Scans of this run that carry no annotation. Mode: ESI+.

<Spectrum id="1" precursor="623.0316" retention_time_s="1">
<mz_array>125.967 269.922 287.935 289.931 290.914 291.929 331.945 351.953 353.947 393.964 395.962 413.970 415.966 455.982 457.979 475.990 477.985 540.005 541.007 558.014 623.032</mz_array>
<intensity_array>41 45 44 58 35 40 116 78 44 149 36 135 132 178 50 164 343 878 104 278 999</intensity_array>
</Spectrum>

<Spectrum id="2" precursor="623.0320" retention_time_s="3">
<mz_array>289.932 331.943 351.951 393.964 395.959 413.971 415.966 455.981 457.981 475.989 477.985 478.985 540.004 541.008 558.015 623.032</mz_array>
<intensity_array>56 83 73 185 43 115 129 176 54 173 300 45 813 85 262 999</intensity_array>
</Spectrum>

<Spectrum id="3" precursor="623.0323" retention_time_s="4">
<mz_array>289.932 290.917 331.945 351.949 353.947 373.956 393.964 413.972 415.966 455.982 457.980 475.988 477.985 478.986 540.004 541.007 558.015 559.017 623.032</mz_array>
<intensity_array>39 42 74 69 41 43 169 97 103 128 37 164 347 39 795 71 245 41 999</intensity_array>
</Spectrum>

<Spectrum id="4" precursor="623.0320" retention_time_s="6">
<mz_array>274.920 289.931 290.917 291.927 311.934 329.948 331.943 333.940 351.951 353.945 393.961 411.976 413.967 415.965 455.982 457.979 475.990 477.986 478.981 540.005 541.009 558.015 623.032</mz_array>
<intensity_array>43 55 45 46 41 39 114 38 55 42 167 36 162 160 183 52 178 354 39 902 90 286 999</intensity_array>
</Spectrum>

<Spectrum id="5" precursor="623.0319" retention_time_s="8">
<mz_array>269.925 289.930 290.917 331.944 333.940 351.951 353.948 393.963 413.972 415.965 455.984 457.980 475.989 477.986 478.983 540.004 541.004 558.013 623.031</mz_array>
<intensity_array>40 55 40 110 54 82 39 159 153 100 147 50 190 340 38 849 93 276 999</intensity_array>
</Spectrum>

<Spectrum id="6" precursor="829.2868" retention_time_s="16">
<mz_array>84.999 127.013 145.026 163.038 164.043 272.054 289.082 325.103 326.105 347.079 365.094</mz_array>
<intensity_array>101 254 656 999 62 72 55 679 71 50 66</intensity_array>
</Spectrum>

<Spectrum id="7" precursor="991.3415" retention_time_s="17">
<mz_array>127.013 145.026 163.039 164.042 165.047 271.071 289.081 307.089 325.103 326.106 365.098 833.925 851.264</mz_array>
<intensity_array>137 385 760 47 33 49 126 36 999 118 91 35 42</intensity_array>
</Spectrum>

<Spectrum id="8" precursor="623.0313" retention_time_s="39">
<mz_array>289.929 331.944 351.952 353.946 393.963 413.969 415.965 455.983 457.979 475.992 477.986 478.987 540.003 541.008 558.015 623.032</mz_array>
<intensity_array>38 92 60 56 170 98 110 154 43 155 285 43 805 87 285 999</intensity_array>
</Spectrum>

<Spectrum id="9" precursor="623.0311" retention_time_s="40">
<mz_array>331.943 351.953 353.946 393.965 413.971 415.966 455.983 457.981 475.989 477.986 540.004 541.007 558.016 559.021 623.032</mz_array>
<intensity_array>85 51 38 150 71 105 96 43 150 253 713 75 254 34 999</intensity_array>
</Spectrum>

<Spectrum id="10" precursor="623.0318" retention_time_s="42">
<mz_array>289.931 331.942 351.953 393.963 395.956 413.971 415.966 455.986 457.979 475.990 477.985 540.003 541.004 558.014 623.031</mz_array>
<intensity_array>41 110 62 145 48 118 115 147 43 178 321 859 93 274 999</intensity_array>
</Spectrum>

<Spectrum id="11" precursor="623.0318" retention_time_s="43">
<mz_array>269.921 289.932 329.946 331.944 351.951 393.963 413.971 415.966 455.982 475.989 477.984 478.983 540.004 541.005 558.015 623.031</mz_array>
<intensity_array>36 47 37 81 70 158 103 89 135 180 305 54 793 102 267 999</intensity_array>
</Spectrum>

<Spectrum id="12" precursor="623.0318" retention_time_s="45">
<mz_array>269.925 289.931 331.943 351.953 353.947 393.964 413.971 415.964 455.981 475.989 477.985 540.004 541.004 558.014 623.032</mz_array>
<intensity_array>41 65 79 64 37 195 104 76 148 184 269 763 79 277 999</intensity_array>
</Spectrum>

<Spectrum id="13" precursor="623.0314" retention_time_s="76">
<mz_array>289.932 291.925 331.944 351.951 393.964 395.960 413.973 415.965 455.983 457.975 475.988 477.985 540.004 541.006 558.014 623.031</mz_array>
<intensity_array>42 39 74 44 134 38 99 104 196 44 132 267 732 77 229 999</intensity_array>
</Spectrum>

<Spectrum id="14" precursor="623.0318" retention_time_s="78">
<mz_array>289.932 291.927 331.944 351.950 353.944 393.963 395.961 413.970 415.964 455.984 457.979 475.992 477.985 478.982 540.004 541.005 558.017 559.020 623.032</mz_array>
<intensity_array>40 37 106 72 35 152 38 122 98 115 44 112 270 40 770 82 244 39 999</intensity_array>
</Spectrum>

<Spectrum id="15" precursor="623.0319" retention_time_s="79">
<mz_array>289.931 331.943 351.949 353.946 393.965 413.972 415.966 455.983 457.982 475.990 477.985 540.004 541.006 558.013 623.031</mz_array>
<intensity_array>42 62 57 44 149 102 118 142 44 170 338 832 97 299 999</intensity_array>
</Spectrum>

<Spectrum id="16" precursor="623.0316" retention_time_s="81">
<mz_array>269.924 289.932 331.944 351.953 373.954 393.964 413.971 415.965 455.984 457.977 475.990 477.984 540.004 541.009 558.015 623.031</mz_array>
<intensity_array>44 59 84 64 36 163 124 121 131 42 191 300 792 75 268 999</intensity_array>
</Spectrum>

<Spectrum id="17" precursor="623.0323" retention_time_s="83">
<mz_array>289.932 331.946 351.953 353.947 393.962 413.974 415.967 455.984 457.978 475.989 477.987 540.005 541.007 558.015 623.032</mz_array>
<intensity_array>44 96 53 37 138 87 115 119 37 174 326 837 91 224 999</intensity_array>
</Spectrum>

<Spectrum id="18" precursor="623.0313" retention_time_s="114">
<mz_array>269.924 289.934 290.915 331.943 351.949 353.946 373.957 393.963 395.960 413.971 415.967 455.984 475.989 477.985 478.981 540.003 541.004 558.014 623.031</mz_array>
<intensity_array>44 48 43 89 61 38 50 145 36 81 112 159 139 294 43 875 96 282 999</intensity_array>
</Spectrum>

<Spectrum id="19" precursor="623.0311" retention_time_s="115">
<mz_array>289.931 331.943 351.952 393.963 395.962 413.971 415.964 455.983 457.978 475.989 477.984 478.983 540.003 541.004 558.017 623.032</mz_array>
<intensity_array>50 85 53 159 40 71 101 133 58 179 313 43 835 86 226 999</intensity_array>
</Spectrum>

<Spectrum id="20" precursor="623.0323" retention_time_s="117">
<mz_array>289.932 292.912 331.943 351.952 353.943 393.965 413.968 415.965 455.981 457.980 475.988 477.985 540.005 541.006 558.013 559.020 623.030</mz_array>
<intensity_array>53 36 57 55 47 160 100 107 125 57 144 295 698 95 248 36 999</intensity_array>
</Spectrum>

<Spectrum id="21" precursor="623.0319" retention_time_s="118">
<mz_array>289.931 331.945 351.949 353.950 373.955 393.962 413.973 415.967 455.983 457.980 475.989 477.985 540.004 541.008 558.015 623.032</mz_array>
<intensity_array>43 89 89 39 41 164 111 100 138 41 144 356 863 76 325 999</intensity_array>
</Spectrum>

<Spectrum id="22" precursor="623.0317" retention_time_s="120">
<mz_array>125.967 269.924 289.928 329.949 331.943 333.941 351.952 393.963 413.970 415.966 455.981 475.989 477.985 540.004 541.005 558.013 623.031</mz_array>
<intensity_array>35 38 47 42 84 35 54 156 100 118 145 167 299 804 92 271 999</intensity_array>
</Spectrum>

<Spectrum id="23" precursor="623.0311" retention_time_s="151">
<mz_array>125.966 269.924 289.930 290.918 329.948 331.945 333.942 351.953 373.958 393.963 395.958 413.971 415.966 455.983 457.979 475.990 477.986 540.004 541.005 558.015 559.024 623.031</mz_array>
<intensity_array>55 51 51 41 39 102 50 73 43 162 39 110 97 147 56 208 325 867 93 285 37 999</intensity_array>
</Spectrum>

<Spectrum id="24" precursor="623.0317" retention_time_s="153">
<mz_array>289.932 329.945 331.943 351.951 393.965 413.971 415.967 455.982 457.979 475.989 477.985 540.003 541.005 558.014 623.031</mz_array>
<intensity_array>54 43 96 68 158 117 99 146 50 168 285 799 91 271 999</intensity_array>
</Spectrum>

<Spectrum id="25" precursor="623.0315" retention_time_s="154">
<mz_array>289.932 290.913 331.944 333.939 351.951 353.944 393.964 413.971 415.967 455.984 457.977 475.991 477.986 478.989 540.003 541.008 558.015 559.020 623.031</mz_array>
<intensity_array>45 42 93 34 72 36 177 122 116 140 37 156 322 40 727 77 252 36 999</intensity_array>
</Spectrum>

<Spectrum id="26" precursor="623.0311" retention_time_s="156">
<mz_array>289.929 331.946 351.951 353.947 393.962 413.969 415.965 455.982 457.977 475.989 477.984 540.004 541.006 558.015 623.032</mz_array>
<intensity_array>60 80 56 46 162 82 111 186 46 170 318 791 77 295 999</intensity_array>
</Spectrum>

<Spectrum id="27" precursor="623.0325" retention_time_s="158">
<mz_array>289.930 290.915 331.944 351.952 393.963 413.969 415.965 455.984 457.980 475.987 477.985 478.984 540.004 541.006 558.014 623.031</mz_array>
<intensity_array>56 41 117 76 144 104 97 174 42 170 336 60 850 85 270 999</intensity_array>
</Spectrum>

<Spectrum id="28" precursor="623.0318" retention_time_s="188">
<mz_array>125.967 204.958 269.923 287.935 289.932 290.918 291.925 331.944 351.953 353.945 373.955 393.964 395.963 413.971 415.965 455.982 457.977 475.990 477.986 478.983 540.004 541.007 558.015 623.031</mz_array>
<intensity_array>45 45 38 43 50 47 39 93 69 62 47 211 38 125 136 188 45 209 286 55 949 88 303 999</intensity_array>
</Spectrum>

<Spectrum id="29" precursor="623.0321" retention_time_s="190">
<mz_array>125.968 289.931 291.926 311.937 331.945 333.938 351.952 352.936 393.962 395.960 413.970 415.966 455.982 457.978 475.991 477.984 540.004 541.006 558.015 623.032</mz_array>
<intensity_array>37 60 48 39 103 41 57 36 165 40 118 109 193 49 166 292 826 88 240 999</intensity_array>
</Spectrum>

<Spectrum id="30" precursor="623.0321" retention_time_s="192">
<mz_array>125.966 269.925 289.931 331.942 351.952 353.944 373.954 393.962 395.959 413.971 415.967 455.983 457.978 475.990 477.985 540.005 541.006 558.015 559.019 623.031</mz_array>
<intensity_array>36 39 48 105 95 51 39 187 44 140 127 136 41 214 296 872 94 289 37 999</intensity_array>
</Spectrum>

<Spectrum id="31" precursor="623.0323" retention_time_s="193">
<mz_array>287.935 289.930 291.924 331.942 351.952 352.934 353.946 373.958 393.964 395.958 413.972 415.967 455.983 457.979 475.991 477.987 478.981 540.004 541.006 558.018 623.032</mz_array>
<intensity_array>39 63 38 103 87 38 42 46 205 46 142 94 180 59 219 362 36 914 114 318 999</intensity_array>
</Spectrum>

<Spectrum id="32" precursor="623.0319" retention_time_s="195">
<mz_array>125.967 289.931 290.915 291.929 331.944 333.938 351.952 353.947 373.957 393.962 413.970 415.968 455.984 457.980 475.990 477.985 478.985 540.003 541.009 558.014 623.032</mz_array>
<intensity_array>42 64 41 43 120 53 77 41 41 175 135 115 164 54 156 362 47 920 111 315 999</intensity_array>
</Spectrum>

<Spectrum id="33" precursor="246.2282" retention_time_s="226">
<mz_array>69.037 70.033 84.930 85.060 88.046 102.065 106.060 184.183 202.198 203.202 228.216 229.220 246.228</mz_array>
<intensity_array>12 49 12 12 129 31 72 16 38 13 210 28 999</intensity_array>
</Spectrum>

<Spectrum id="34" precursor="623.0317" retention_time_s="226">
<mz_array>289.931 290.918 331.944 351.951 373.956 393.963 413.969 415.963 455.984 457.980 475.989 477.985 478.995 540.003 541.007 558.015 623.032</mz_array>
<intensity_array>55 38 88 62 40 158 134 109 135 54 194 323 44 850 107 300 999</intensity_array>
</Spectrum>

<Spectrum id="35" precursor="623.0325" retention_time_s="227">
<mz_array>125.965 289.931 329.947 331.944 333.938 351.949 353.948 393.963 413.969 415.965 455.981 457.980 475.988 477.985 478.983 540.003 541.005 558.012 623.031</mz_array>
<intensity_array>43 68 39 95 36 77 42 194 122 114 148 50 213 289 55 881 94 266 999</intensity_array>
</Spectrum>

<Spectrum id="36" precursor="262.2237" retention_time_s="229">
<mz_array>88.046 118.062 214.199 215.203 244.214 262.222</mz_array>
<intensity_array>292 53 999 77 21 223</intensity_array>
</Spectrum>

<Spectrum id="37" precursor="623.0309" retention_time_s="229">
<mz_array>125.966 269.923 289.932 329.949 331.943 351.950 393.963 395.960 413.971 415.966 455.982 457.977 475.989 477.984 540.003 541.008 558.014 623.031</mz_array>
<intensity_array>34 37 46 35 106 62 157 40 118 79 141 45 153 293 758 88 240 999</intensity_array>
</Spectrum>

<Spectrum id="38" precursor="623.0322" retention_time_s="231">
<mz_array>125.968 289.931 311.936 331.943 333.940 351.951 353.947 373.956 393.965 395.956 413.972 415.967 455.985 457.983 475.989 477.986 478.984 540.004 541.007 558.016 623.031</mz_array>
<intensity_array>41 58 34 83 37 79 51 39 177 35 99 117 173 60 196 324 37 858 105 253 999</intensity_array>
</Spectrum>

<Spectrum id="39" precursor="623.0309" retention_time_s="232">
<mz_array>125.967 289.932 331.943 351.952 353.947 373.957 393.963 413.972 415.965 455.984 457.978 475.991 477.985 540.004 541.003 558.015 623.031</mz_array>
<intensity_array>42 72 91 106 42 44 208 109 133 181 45 197 366 957 87 280 999</intensity_array>
</Spectrum>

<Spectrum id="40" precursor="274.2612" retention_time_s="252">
<mz_array>70.033 85.072 88.047 102.063 106.059 212.221 230.231 256.250 257.251 274.261</mz_array>
<intensity_array>16 9 52 29 72 7 27 149 26 999</intensity_array>
</Spectrum>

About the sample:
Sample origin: Amycolatopsis sp. AA4
Instrument: impact HD
Time: 4 days
Method: C18 reversed phase, positive ESI, Q-TOF (impact HD)
Extract: 50% methanol in water
Medium: ISP2 agar
Strain: AA4
Genome: CP024894
Data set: Amycolatopsis sp AA4 - small dataset
Accession: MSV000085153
